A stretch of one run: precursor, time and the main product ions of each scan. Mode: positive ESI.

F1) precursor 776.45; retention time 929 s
367.212:106 327.159:216 255.138:123 241.143:80 239.128:267 237.128:76 211.148:228 197.118:65 195.102:64 177.113:84 173.060:184 167.071:71 133.086:382 113.060:999

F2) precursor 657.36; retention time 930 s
227.200:177 195.080:34 179.107:32 177.113:44 175.076:36 173.060:98 167.070:49 165.073:32 151.076:37 149.060:30 133.086:263 114.063:64 113.060:999 105.034:205

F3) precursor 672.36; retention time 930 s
287.127:366 285.112:308 241.143:222 241.086:185 239.127:277 227.201:362 211.148:244 197.117:187 179.107:200 177.113:332 175.076:203 173.060:999 169.101:187 167.071:271

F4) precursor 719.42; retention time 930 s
353.195:28 241.143:38 239.128:40 197.118:28 179.107:33 177.112:44 175.076:30 173.060:80 167.071:40 151.112:28 133.086:242 114.063:66 113.060:999 105.034:143

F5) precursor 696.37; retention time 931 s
413.195:494 285.112:301 241.143:624 239.127:797 197.117:490 195.102:395 179.107:408 177.112:449 177.091:256 175.076:303 173.060:999 169.101:252 167.071:313 149.060:244

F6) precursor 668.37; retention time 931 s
413.195:722 359.028:372 285.112:454 241.143:439 239.128:586 197.117:410 179.107:359 177.113:588 175.076:362 173.060:999 169.101:357 167.070:504 165.073:329 151.076:340

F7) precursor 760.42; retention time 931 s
367.212:264 327.159:127 241.143:302 239.128:656 227.201:137 217.086:183 211.148:168 197.117:175 179.107:184 177.112:258 175.076:235 173.060:999 169.101:143 167.071:199

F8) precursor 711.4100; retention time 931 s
414.199:214 413.196:999 369.169:395 341.175:323 323.164:264 295.168:160 255.138:126 241.143:115 239.127:505 177.113:184 175.076:107 173.060:353 169.101:110 167.071:151

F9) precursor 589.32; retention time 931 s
285.112:346 241.143:203 241.086:236 239.127:230 197.117:251 195.081:211 179.107:201 177.113:208 173.060:361 167.070:191 165.073:226 151.075:296 149.060:219 133.086:999

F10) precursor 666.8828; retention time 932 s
413.196:37 239.128:32 179.107:30 177.112:43 173.060:80 169.101:29 167.070:40 165.073:34 151.076:36 149.060:32 133.086:235 114.063:66 113.060:999 105.034:189

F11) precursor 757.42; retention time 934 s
414.199:259 413.195:766 341.175:375 323.163:232 255.138:385 241.143:309 239.127:999 211.148:298 197.117:234 177.112:388 175.076:363 173.060:912 169.101:234 167.071:284

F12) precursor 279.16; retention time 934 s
226.893:34 197.011:34 180.003:63 179.000:999 177.005:47 161.992:27 160.989:496 150.027:82 149.023:838 136.953:152 118.943:163 113.060:33 109.032:28 90.948:31

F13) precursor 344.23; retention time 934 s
252.997:27 251.000:49 176.989:78 174.992:369 133.086:90 98.985:999 89.060:126

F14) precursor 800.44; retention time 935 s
414.199:275 413.196:999 341.175:427 323.164:273 295.169:246 277.158:112 255.138:169 241.143:185 239.129:199 211.148:121 177.113:172 175.076:135 173.060:304 167.071:108

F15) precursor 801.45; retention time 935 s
414.199:305 413.196:999 341.175:425 323.164:264 295.169:268 277.158:122 255.138:210 241.143:190 239.128:249 211.148:136 177.112:175 175.076:166 173.060:460 169.101:127

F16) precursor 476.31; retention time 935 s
241.143:252 239.127:55 198.120:58 197.117:477 179.107:186 177.112:73 175.075:87 173.060:82 167.070:67 151.112:121 133.086:388 114.063:83 113.060:999 105.034:244

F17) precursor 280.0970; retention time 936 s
180.003:67 179.000:999 177.005:37 160.990:461 150.027:67 149.023:697 136.953:448 118.943:505 113.060:35 95.086:37 90.948:75 83.086:33 69.071:33 57.071:119

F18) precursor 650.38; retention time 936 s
285.112:470 241.143:527 241.086:306 239.127:897 197.117:526 195.102:722 179.107:345 177.112:430 177.091:391 175.076:308 173.060:999 167.070:352 165.073:351 149.060:258

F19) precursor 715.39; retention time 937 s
367.213:112 255.139:83 241.143:165 239.128:417 227.201:123 217.086:139 197.117:112 179.107:101 177.112:131 175.076:131 174.063:110 173.060:999 169.101:90 167.071:132

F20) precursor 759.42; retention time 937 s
414.199:49 367.213:69 255.139:45 241.143:153 239.128:258 217.086:162 197.117:71 179.107:66 177.112:77 175.076:78 174.063:104 173.060:999 169.101:55 167.071:66

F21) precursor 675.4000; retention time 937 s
241.142:26 239.128:30 197.117:27 197.097:25 179.107:30 177.112:44 175.076:30 173.060:85 169.101:26 167.070:39 133.086:237 114.063:69 113.060:999 105.034:158

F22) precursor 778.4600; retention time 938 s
367.212:359 345.169:121 301.144:229 277.181:120 241.143:972 240.131:151 239.128:999 197.117:484 195.102:221 179.107:270 177.112:144 177.091:137 174.063:133 173.060:847

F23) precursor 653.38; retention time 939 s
241.143:43 239.128:42 197.118:52 179.106:46 177.113:43 175.075:34 173.060:119 167.070:41 151.112:35 149.060:31 133.086:250 114.063:72 113.060:999 105.034:188

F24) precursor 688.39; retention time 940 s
301.144:94 273.150:44 255.138:49 239.127:53 215.107:51 211.148:44 177.112:47 174.063:49 173.060:394 167.070:45 133.086:284 114.063:62 113.060:999 105.034:270

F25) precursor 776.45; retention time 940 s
367.212:122 301.144:116 255.138:68 241.143:252 239.128:346 197.117:162 195.102:85 179.107:108 177.112:70 174.063:64 173.060:533 151.112:66 133.086:324 113.060:999

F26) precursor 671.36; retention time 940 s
414.199:88 367.214:75 241.143:132 239.128:185 227.201:186 217.086:131 197.117:110 179.107:103 177.112:140 175.076:122 174.063:112 173.060:999 169.101:87 167.070:144

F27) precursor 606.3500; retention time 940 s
285.112:569 241.143:235 241.086:315 239.127:318 197.117:263 195.101:220 179.107:200 177.112:295 175.076:210 173.060:452 165.073:326 151.075:235 149.060:185 133.086:999

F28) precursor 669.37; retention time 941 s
414.199:206 413.196:658 369.168:203 359.028:173 341.175:202 301.144:166 255.138:156 239.127:405 197.117:137 177.112:227 175.076:215 173.060:999 169.101:164 167.070:244

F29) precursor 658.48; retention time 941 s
393.190:128 243.102:130 239.128:159 228.204:168 227.201:999 197.118:133 197.097:119 179.107:148 177.112:215 175.076:185 173.060:418 169.101:130 167.071:247 153.091:117

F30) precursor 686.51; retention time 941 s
686.506:134 345.170:171 327.159:89 301.143:438 273.149:177 255.138:165 239.128:168 215.107:138 211.148:133 177.112:144 175.076:109 173.060:999 169.101:115 167.070:138

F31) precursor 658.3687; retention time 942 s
239.128:29 228.204:38 227.201:211 179.107:31 177.112:51 175.076:43 173.060:104 169.101:28 167.071:52 153.091:31 133.086:285 114.063:67 113.060:999 105.034:194

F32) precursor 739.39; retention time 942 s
739.390:303 413.195:407 341.176:202 295.169:178 241.143:469 239.127:400 225.111:191 217.086:213 197.117:289 179.107:243 177.112:308 175.076:208 173.060:999 167.071:235

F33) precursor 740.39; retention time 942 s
413.195:280 341.176:150 295.169:143 241.143:334 239.128:279 225.111:182 217.086:187 197.117:237 179.107:190 177.112:292 175.076:206 174.063:128 173.060:999 167.071:203

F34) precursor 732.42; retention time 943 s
367.212:50 301.143:56 241.143:119 239.127:230 197.117:74 195.102:65 179.107:63 177.112:51 173.060:304 167.070:53 133.086:283 114.063:64 113.060:999 105.034:224

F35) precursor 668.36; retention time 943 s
414.198:313 413.195:999 369.168:377 359.029:192 341.175:263 323.163:164 255.138:147 243.101:162 239.127:410 197.117:180 177.112:286 175.075:214 173.060:412 167.070:272

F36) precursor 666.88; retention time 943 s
413.196:999 369.169:405 359.028:179 341.175:282 323.162:160 243.101:186 239.127:389 197.117:164 179.107:156 177.113:324 175.076:196 173.060:441 169.101:146 167.070:269

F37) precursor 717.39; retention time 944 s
367.212:44 241.143:134 239.127:133 227.201:46 217.086:159 197.117:60 197.096:34 179.106:61 177.112:70 175.077:46 174.063:147 173.060:999 167.071:56 151.112:40

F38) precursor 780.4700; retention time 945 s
367.212:172 242.147:158 241.143:999 240.131:80 239.128:441 198.121:77 197.117:569 195.102:84 179.107:267 177.112:93 177.091:68 175.076:65 173.060:142 167.071:76

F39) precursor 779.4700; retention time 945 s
367.212:195 277.180:67 242.147:132 241.143:999 240.131:80 239.128:458 197.117:531 195.102:100 179.107:284 177.112:83 177.091:70 175.075:62 173.060:155 167.071:73

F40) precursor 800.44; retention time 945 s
414.199:295 413.195:999 369.167:192 341.175:738 323.164:231 255.138:333 241.143:205 239.127:877 211.148:261 177.112:275 175.076:235 173.060:529 169.101:198 167.070:192

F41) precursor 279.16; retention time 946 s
197.011:26 180.002:61 179.000:999 177.005:48 161.992:28 160.989:481 158.994:22 150.027:57 149.023:602 136.953:162 118.943:172 113.060:28 90.948:32

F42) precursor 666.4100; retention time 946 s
413.196:999 369.169:400 359.028:167 341.175:146 323.163:131 243.102:157 239.127:285 179.106:119 177.113:209 175.076:154 173.060:342 169.101:136 167.070:177 149.060:117

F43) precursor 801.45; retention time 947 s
414.199:310 413.196:999 369.167:210 341.175:539 323.164:210 255.138:371 241.143:275 239.127:815 211.148:305 177.112:312 175.076:305 173.060:609 169.101:247 167.070:218

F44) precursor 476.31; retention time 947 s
285.112:52 241.142:58 239.128:47 197.117:119 179.106:66 177.112:90 175.075:79 173.059:66 167.070:50 151.112:45 133.086:459 114.063:63 113.060:999 105.034:247

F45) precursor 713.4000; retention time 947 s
414.199:322 413.196:999 341.175:565 323.163:310 255.138:348 241.143:379 239.128:595 197.117:271 179.107:259 177.112:416 175.076:394 173.060:895 169.101:260 167.071:370

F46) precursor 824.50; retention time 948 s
368.215:81 367.212:286 277.181:97 259.170:56 242.147:152 241.143:999 239.128:186 225.112:55 198.121:67 197.117:517 179.107:288 177.112:119 175.076:95 173.060:175

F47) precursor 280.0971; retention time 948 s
197.011:33 180.002:70 179.000:999 177.005:37 160.989:452 150.027:66 149.023:682 136.953:429 118.943:505 113.060:36 90.948:68 83.086:33 69.071:33 57.071:120

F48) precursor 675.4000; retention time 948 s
243.101:30 241.142:32 239.128:37 197.117:30 179.107:28 177.113:41 175.076:33 174.063:76 173.060:204 167.071:39 133.086:248 114.063:70 113.060:999 105.034:179

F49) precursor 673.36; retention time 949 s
243.101:37 241.143:79 239.127:101 227.200:56 217.086:129 197.117:55 179.107:44 177.113:67 175.077:42 174.063:145 173.060:999 167.070:47 151.112:33 145.065:52

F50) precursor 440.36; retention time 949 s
227.200:31 197.118:32 179.107:29 177.112:75 175.076:91 173.060:76 169.101:37 167.070:62 149.023:35 133.086:354 121.065:29 114.063:68 113.060:999 105.034:305

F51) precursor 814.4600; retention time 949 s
428.215:65 427.211:227 383.185:96 239.128:50 179.107:48 177.112:78 175.076:56 173.060:189 167.071:72 153.091:58 149.060:47 133.086:366 114.063:61 113.060:999

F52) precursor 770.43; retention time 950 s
239.128:34 197.117:26 179.107:37 177.112:58 175.076:47 173.060:143 169.101:28 167.071:52 153.091:40 151.112:26 149.060:31 133.086:294 114.063:66 113.060:999

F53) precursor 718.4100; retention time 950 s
367.212:195 242.147:126 241.143:897 239.128:524 217.086:380 197.117:354 189.091:144 179.107:277 177.112:226 175.076:147 174.063:153 173.060:999 167.071:198 151.112:197

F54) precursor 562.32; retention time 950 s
285.112:816 257.117:207 241.086:406 239.127:198 197.117:187 195.080:198 177.112:283 175.076:228 173.060:365 167.070:211 165.073:359 151.075:272 149.060:169 133.086:999

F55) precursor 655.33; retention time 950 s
287.127:90 243.101:147 241.143:96 239.127:131 217.086:166 197.117:105 197.096:92 179.107:116 177.112:153 175.076:111 174.063:122 173.060:999 169.101:92 167.070:139

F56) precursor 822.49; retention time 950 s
368.215:179 367.211:765 323.187:115 305.177:104 277.180:244 259.169:121 249.185:122 241.143:999 239.127:346 197.117:531 179.107:323 177.112:189 175.076:129 173.060:316

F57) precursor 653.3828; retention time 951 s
243.101:40 241.143:42 239.128:40 217.086:33 197.118:40 179.107:34 177.113:42 175.076:40 173.060:294 167.071:38 133.086:250 114.063:65 113.060:999 105.034:201

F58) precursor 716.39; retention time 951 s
367.212:175 241.143:480 239.128:476 227.201:133 217.086:462 197.117:243 189.091:172 179.107:185 177.112:163 175.076:148 174.063:130 173.060:999 167.071:149 151.112:134

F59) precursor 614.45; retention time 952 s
243.102:137 239.127:79 228.204:167 227.200:999 197.117:79 197.096:96 179.107:88 177.113:154 175.076:137 173.060:377 171.116:86 169.101:101 167.070:180 133.086:664

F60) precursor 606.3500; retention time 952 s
285.111:233 241.143:226 241.086:148 239.127:261 197.117:257 195.102:141 185.096:139 179.106:162 177.113:260 175.075:221 173.060:528 167.070:217 165.073:209 133.086:999

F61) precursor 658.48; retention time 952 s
241.142:109 239.127:142 228.204:153 227.201:999 197.117:98 179.107:119 177.113:205 175.076:146 174.063:106 173.060:413 169.101:90 167.071:185 153.091:84 151.112:86

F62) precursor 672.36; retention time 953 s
241.143:96 239.127:117 227.201:71 217.086:171 197.117:62 189.091:38 179.107:61 177.113:64 175.076:52 174.063:128 173.060:999 167.071:67 151.112:40 145.065:48

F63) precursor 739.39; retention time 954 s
739.389:419 413.195:306 341.175:303 242.147:293 241.143:990 239.128:872 225.111:318 217.086:341 197.117:653 179.107:480 177.112:450 175.076:330 173.060:999 167.071:356

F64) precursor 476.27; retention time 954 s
285.112:107 277.180:48 249.185:45 241.086:64 197.117:63 195.081:43 177.112:65 175.076:49 173.059:50 151.076:46 133.086:327 114.063:67 113.060:999 105.034:217

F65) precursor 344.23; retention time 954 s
252.997:31 251.000:49 176.989:77 174.992:375 133.086:90 113.060:23 98.985:999 89.060:120

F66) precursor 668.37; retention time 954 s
414.199:264 413.196:999 369.168:367 359.028:290 341.175:331 323.163:400 295.168:249 255.139:209 241.142:209 239.127:453 177.112:353 175.076:284 173.060:621 167.070:353

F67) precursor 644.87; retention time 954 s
243.101:32 239.127:57 197.117:25 179.107:27 177.113:37 175.076:33 173.060:70 169.101:24 167.070:36 149.060:25 133.086:207 114.063:61 113.060:999 105.034:185

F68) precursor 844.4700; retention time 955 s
414.199:250 413.196:999 341.176:287 285.112:269 255.138:708 241.143:430 239.128:349 237.128:259 217.086:232 211.148:404 209.133:412 197.117:245 177.112:333 175.076:307

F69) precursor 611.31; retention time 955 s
393.190:160 355.070:169 287.127:132 285.010:178 243.102:241 197.117:119 197.096:125 177.113:159 174.063:135 173.060:999 171.117:118 169.101:129 167.070:157 133.086:715

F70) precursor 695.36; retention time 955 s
695.363:259 413.195:365 341.175:389 295.169:205 241.143:466 239.128:540 217.086:194 197.117:370 179.107:313 177.112:327 175.076:252 173.060:999 167.071:296 151.112:195

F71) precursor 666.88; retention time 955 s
413.196:999 369.169:348 359.028:255 341.175:329 323.163:366 295.167:208 241.142:186 239.127:366 197.117:202 179.107:197 177.113:357 175.076:211 173.060:493 167.070:287

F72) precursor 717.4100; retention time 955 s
367.212:243 241.143:781 239.127:422 227.201:184 217.086:457 197.117:376 189.091:171 179.107:312 177.112:284 175.076:212 173.060:999 169.101:140 167.071:248 151.112:218

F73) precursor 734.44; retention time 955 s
368.215:79 367.212:330 277.181:118 241.143:999 239.127:370 197.117:580 195.102:79 179.107:301 177.112:155 175.076:116 173.060:269 169.101:72 167.071:151 153.091:73

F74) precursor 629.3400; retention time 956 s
243.101:44 241.143:52 239.127:74 227.200:65 217.086:118 197.117:49 179.107:39 177.113:51 175.077:38 174.063:140 173.060:999 167.071:47 145.065:50 133.086:221

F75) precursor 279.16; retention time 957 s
226.893:22 197.011:28 180.002:64 179.000:999 177.005:49 161.992:26 160.989:490 158.994:24 150.027:63 149.023:634 136.953:161 118.943:163 113.060:27 90.948:32

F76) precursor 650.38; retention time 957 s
413.195:344 285.111:181 241.143:441 239.128:496 217.086:183 197.117:396 195.081:172 179.107:300 177.112:356 175.076:309 173.060:999 169.101:169 167.071:326 151.112:220

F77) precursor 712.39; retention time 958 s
414.199:268 413.196:999 342.178:198 341.175:782 323.163:251 295.169:254 255.138:192 241.143:157 239.127:314 197.117:146 177.112:223 175.076:179 173.060:402 167.071:167

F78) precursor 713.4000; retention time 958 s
414.199:305 413.196:999 342.178:208 341.175:764 323.163:274 295.169:322 255.138:229 241.143:180 239.127:383 177.112:247 175.076:243 173.060:500 167.071:212 149.060:160

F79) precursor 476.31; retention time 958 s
285.112:113 277.180:77 259.169:46 249.185:78 241.086:55 197.117:40 177.112:59 175.076:41 151.075:50 133.086:280 121.101:48 114.063:62 113.060:999 105.034:144

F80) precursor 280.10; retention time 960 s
197.011:32 180.002:66 179.000:999 177.005:41 161.992:28 160.989:435 150.027:51 149.023:515 136.953:160 118.943:187 97.102:24 95.086:24 90.948:34 83.086:25

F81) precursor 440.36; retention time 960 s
438.191:31 277.180:49 249.185:31 177.112:70 175.075:50 173.060:77 169.101:37 167.070:38 149.023:37 133.086:340 121.065:41 114.063:83 113.060:999 105.034:257

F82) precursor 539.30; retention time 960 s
300.062:67 299.062:76 239.127:58 227.200:166 197.117:55 197.096:54 177.113:70 175.075:100 173.060:306 169.101:59 167.070:115 133.086:308 114.063:65 113.060:999

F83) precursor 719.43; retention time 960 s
717.347:222 367.213:242 241.143:999 239.128:314 211.148:203 197.117:420 179.107:355 177.112:303 175.076:229 173.060:538 169.101:237 167.071:315 153.091:157 151.112:245

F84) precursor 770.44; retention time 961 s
428.215:51 427.211:168 383.185:78 295.191:94 239.127:39 179.106:44 177.112:64 175.076:49 173.060:157 167.070:58 153.091:42 133.086:311 114.063:64 113.060:999

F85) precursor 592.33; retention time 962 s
355.069:163 295.191:259 285.009:385 243.101:224 215.107:152 197.117:154 179.106:173 177.112:274 175.076:224 173.060:616 169.101:164 167.070:267 166.081:156 133.086:999

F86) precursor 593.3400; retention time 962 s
299.062:137 295.191:280 285.009:320 243.102:241 215.107:160 179.106:139 177.113:231 175.076:196 173.060:513 171.117:162 169.101:165 167.070:289 166.081:150 133.086:999

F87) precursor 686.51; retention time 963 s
686.505:575 668.495:367 359.029:310 285.112:410 241.143:350 239.128:584 227.201:323 197.117:368 179.107:359 177.112:448 175.076:390 173.060:999 167.070:493 149.060:309

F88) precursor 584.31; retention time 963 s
285.112:55 239.127:52 227.200:83 217.086:107 197.117:43 179.107:43 177.112:68 175.076:51 174.063:134 173.060:999 167.070:55 165.073:43 145.065:37 133.086:237

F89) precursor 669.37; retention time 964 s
414.199:321 413.195:999 369.168:330 341.175:898 241.143:291 239.128:655 197.117:312 179.107:263 177.112:407 175.076:370 173.060:750 169.101:273 167.070:423 149.060:300

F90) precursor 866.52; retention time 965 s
368.215:236 367.212:999 323.186:140 305.176:91 295.191:130 278.184:62 277.180:352 259.169:134 249.185:209 241.140:67 239.128:84 231.174:66 197.118:46 179.107:49

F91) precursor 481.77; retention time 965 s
285.112:68 241.086:43 197.097:38 175.076:39 173.060:50 169.101:35 165.073:50 151.075:64 149.060:37 143.060:46 133.086:136 114.063:60 113.060:999 105.034:208

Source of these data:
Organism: Theonella swinhoei
Acquired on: Q Exactive
Preparation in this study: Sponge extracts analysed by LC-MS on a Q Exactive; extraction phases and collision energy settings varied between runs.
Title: Theonella swinhoei (white chemotype)
